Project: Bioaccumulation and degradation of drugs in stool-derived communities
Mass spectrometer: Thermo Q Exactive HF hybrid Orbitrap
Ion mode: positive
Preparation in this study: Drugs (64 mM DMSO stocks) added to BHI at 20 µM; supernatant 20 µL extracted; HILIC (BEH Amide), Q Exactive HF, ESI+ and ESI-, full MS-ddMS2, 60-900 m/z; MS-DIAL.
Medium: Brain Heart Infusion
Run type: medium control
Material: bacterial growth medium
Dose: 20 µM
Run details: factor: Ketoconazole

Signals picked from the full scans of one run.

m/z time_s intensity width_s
362.192 63 4.4e5 7
451.255 63 3.4e5 6
110.020 63 3.1e6 23
298.116 63 1.1e6 8
195.113 63 6.4e5 8
378.201 63 6.3e5 7
268.118 63 4.3e5 12
127.087 63 3.5e5 12
245.150 63 2.3e6 8
184.097 63 1.3e6 4
259.108 63 1.2e6 7
289.176 63 8.3e5 11
236.101 63 6.8e5 6
188.092 63 6.6e5 5
154.050 63 5.6e5 6
299.160 63 4.8e5 5
450.240 63 4.0e5 6
144.138 63 4.0e5 14
197.038 63 3.8e5 7
277.085 63 3.8e5 6
142.086 63 3.7e5 9
372.064 63 3.4e5 4
296.160 63 3.4e5 15
345.166 64 9.4e5 7
212.128 64 7.9e5 9
217.118 64 7.7e5 8
465.107 64 6.0e5 3
243.113 64 3.9e5 12
205.097 64 3.8e5 6
331.206 65 2.0e6 11
98.512 65 1.9e6 7
277.118 65 1.4e6 5
139.050 65 1.3e6 4
522.165 65 7.0e5 4
283.129 65 4.9e5 6
183.077 65 3.5e5 4
322.049 65 4.0e6 5
197.092 65 3.1e6 8
146.118 65 2.2e6 4
140.071 65 2.1e6 17
507.117 65 1.4e6 4
274.176 65 6.6e5 11
573.192 65 3.5e5 6
440.214 65 1.4e6 5
449.237 65 1.4e6 10
363.075 65 8.6e5 4
229.064 65 7.5e5 7
241.118 65 4.5e5 8
198.076 65 4.5e5 4
281.022 65 3.7e5 5
453.198 66 3.4e6 3
128.107 66 9.6e5 11
222.080 66 4.7e5 8
249.085 66 1.2e6 3
268.073 66 4.6e5 7
367.148 66 3.4e5 3
163.123 67 3.6e6 7
460.181 67 6.1e5 4
240.134 67 5.2e5 9
251.185 67 4.0e5 8
320.053 67 3.7e5 4
217.134 67 3.5e5 11
198.124 67 4.2e6 8
229.133 67 3.7e6 14
186.124 67 2.1e6 7
438.198 67 2.1e6 4
196.153 67 8.1e5 8
473.261 67 4.6e5 9
196.097 67 4.2e5 5
261.090 67 2.9e6 5
541.105 67 7.2e5 4
356.036 67 6.7e5 5
509.134 67 6.7e5 3
158.129 67 6.1e5 7
185.071 67 3.9e5 6
374.229 67 3.8e5 20
472.186 67 3.5e5 5
84.045 68 7.6e5 9
492.118 68 7.5e5 4
214.107 68 6.0e5 9
279.083 68 4.3e5 9
229.118 68 4.8e6 6
526.106 68 7.6e5 4
258.134 68 6.8e5 17
72.045 68 4.6e5 7
365.091 68 3.7e5 6
324.064 69 1.2e6 5
138.091 69 1.1e6 11
198.087 69 5.7e5 8
176.092 69 1.2e6 5
105.066 69 7.8e5 6
213.100 69 6.8e5 6
494.134 69 6.1e5 5
212.093 69 6.0e5 6
79.024 69 5.1e5 5
371.229 69 3.7e5 13
158.081 70 4.5e6 4
234.085 70 3.4e6 7
193.058 70 1.2e6 4
243.148 70 6.0e5 6
136.043 70 5.8e5 6
153.066 70 2.5e6 4
152.071 70 1.6e6 7
171.149 70 9.0e5 69
253.118 70 8.8e5 13
116.107 70 7.7e5 7
232.083 70 6.6e5 9
404.154 70 5.6e5 3
289.155 70 3.8e5 15
355.186 70 3.5e5 15
247.111 70 3.1e6 10
233.113 70 8.5e5 13
547.132 70 6.5e5 5
184.116 70 4.5e5 12
281.107 70 3.9e5 8
248.101 71 2.0e6 7
213.087 71 7.4e5 6
181.079 71 7.0e5 9
235.088 71 3.9e5 6
423.199 71 8.9e5 6
117.066 71 4.7e5 6
271.176 71 4.3e5 5
445.180 71 4.1e5 5
100.040 72 1.7e6 6
312.028 72 1.2e6 6
307.049 72 1.0e6 6
129.066 72 9.4e5 6
250.059 72 3.8e5 6
456.191 72 3.7e5 5
267.077 72 3.7e6 7
283.051 72 9.1e5 6
477.118 72 7.4e5 5
251.175 72 6.7e5 14
250.116 72 8.1e5 10
509.212 72 4.9e5 4
215.118 73 1.9e6 8
263.124 73 1.4e6 16
487.230 73 4.8e5 4
303.148 73 4.5e5 6
328.915 73 3.9e5 10
209.128 73 3.6e5 11
207.149 73 3.5e5 12
282.120 73 4.6e6 8
166.098 73 3.4e6 19
290.153 73 2.8e6 7
61.273 73 7.0e5 7
61.274 73 4.8e5 8
227.085 73 4.0e5 9
190.097 73 4.0e5 10
293.113 74 2.7e6 6
118.065 74 1.8e6 45
260.106 74 1.7e6 9
206.056 74 5.6e5 7
298.116 74 3.5e6 10
111.092 75 4.6e6 7
139.123 75 1.3e6 7
156.113 75 1.2e6 8
376.059 75 5.1e5 7
182.093 75 4.3e5 7
156.138 75 4.1e5 15
450.191 75 4.1e5 3
95.061 75 3.6e5 11
86.060 75 2.9e6 2
197.173 75 2.4e6 102
211.108 75 2.1e6 11
314.090 75 8.0e5 9
295.111 75 7.7e5 8
177.139 75 6.3e5 7
278.186 75 4.6e5 9
537.535 75 4.2e5 50
281.186 75 4.1e5 8
214.134 76 8.2e5 10
278.141 76 6.3e5 9
321.192 76 5.8e5 8
447.199 76 3.9e5 10
69.034 76 3.5e5 9
453.271 76 3.5e5 23
150.058 76 4.9e5 13
551.261 76 3.5e5 5
301.130 77 4.4e6 9
86.097 77 2.8e6 2
120.081 77 2.6e6 10
81.017 77 2.5e6 2
231.134 77 1.8e6 10
127.039 77 1.6e6 8
446.196 77 1.6e6 12
239.139 77 9.3e5 11
222.087 77 8.6e5 8
311.073 77 8.0e5 8
231.080 77 7.6e5 8
299.120 77 5.9e5 10
69.033 77 4.9e5 8
235.108 77 4.6e5 7
167.090 77 4.0e5 10
573.243 77 3.8e5 7
160.097 77 3.7e5 8
333.202 77 3.7e5 10
169.058 77 1.8e6 5
227.011 78 4.6e5 7
242.022 78 3.8e5 5
